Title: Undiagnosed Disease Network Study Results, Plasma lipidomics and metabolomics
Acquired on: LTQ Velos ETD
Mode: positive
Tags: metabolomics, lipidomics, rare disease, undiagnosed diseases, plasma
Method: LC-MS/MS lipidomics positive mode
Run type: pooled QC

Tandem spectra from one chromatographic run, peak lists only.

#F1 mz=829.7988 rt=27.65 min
strong (>30%): 570.6177 523.5842
medium (5-30%): 571.4537 812.8550 524.4836

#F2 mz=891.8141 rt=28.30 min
strong (>30%): 592.5546 604.5476 591.5464
medium (5-30%): 603.5472 874.8180
weak (<5%): 609.6780 873.7884 618.6446 594.5952

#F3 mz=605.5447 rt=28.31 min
strong (>30%): 530.6187 321.3939 322.3956 267.3251 320.3637 341.3982 319.3634 548.6382
medium (5-30%): 531.6285 342.3937 323.4027

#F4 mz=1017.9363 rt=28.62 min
strong (>30%): 369.3584 649.6710
medium (5-30%): 647.6580 493.5251 565.5437
weak (<5%): 729.7148 737.7524

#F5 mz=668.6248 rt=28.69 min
strong (>30%): 370.4288 371.4133 311.3073 369.4408 283.2997 650.6873
medium (5-30%): 651.6805
weak (<5%): 610.8270

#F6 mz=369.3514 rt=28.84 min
strong (>30%): 369.3465 243.1878 233.2252 287.2660
medium (5-30%): 161.1164 135.1115 259.2238 257.2119 203.1578 189.1509 147.1049 273.2706 215.1464 149.1374 175.1508 219.2256 229.1844 217.2048 163.1296 247.2444 313.2510 179.1672

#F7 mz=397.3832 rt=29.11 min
strong (>30%): 243.2101 257.2478 161.1531 261.2815 189.1942 203.1826 315.3257 135.1194 287.2725 147.1566 285.2538 149.1380 175.1781 301.2858 229.1926 215.1680 299.2701 379.2792
medium (5-30%): 217.1867 247.2393 271.2515 275.2679

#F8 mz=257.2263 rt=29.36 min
strong (>30%): 175.1339 161.1106 147.1201 135.1141 201.1803 149.0974
medium (5-30%): 121.0953 187.2203 215.1695 229.1818 109.1278 133.1492 173.1707 123.1349
weak (<5%): 239.2129 189.1820

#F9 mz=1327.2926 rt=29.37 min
strong (>30%): 1309.3359 812.1384 1067.0779 1276.5485 673.9335 1145.7900 1171.1311 933.6069 1132.2327 1297.2994 1310.2405 1281.4745 565.2721 1209.3932 675.7646 1291.1272 1268.2455 1211.8309 926.1255 1278.7018 841.7015 1315.0602

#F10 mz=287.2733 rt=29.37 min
strong (>30%): 175.1630 231.1748 203.1426 161.1314 189.1652 135.1262 217.1690 191.1593
medium (5-30%): 205.2129 147.1258 177.1639 149.1615 121.0933 165.1705 109.1255 259.2124 163.1833 123.1058 179.1952 245.2356 133.1297 107.1184

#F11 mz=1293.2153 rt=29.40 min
strong (>30%): 1275.2094 1233.2014
medium (5-30%): 1042.2723 1235.4081 1081.8673 1239.2074 1249.2810 1231.4622 1250.1877 947.5001 1178.9740 1175.4655 993.0081 371.2074 396.3973 1110.3148 734.9363 753.6240 791.3948 1161.4918 1230.1937 1188.9193

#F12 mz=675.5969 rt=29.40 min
strong (>30%): 675.5974 305.2458 306.2491
medium (5-30%): 370.3557 307.2523 369.3526
weak (<5%): 371.3590 161.1326 147.1173 135.1171
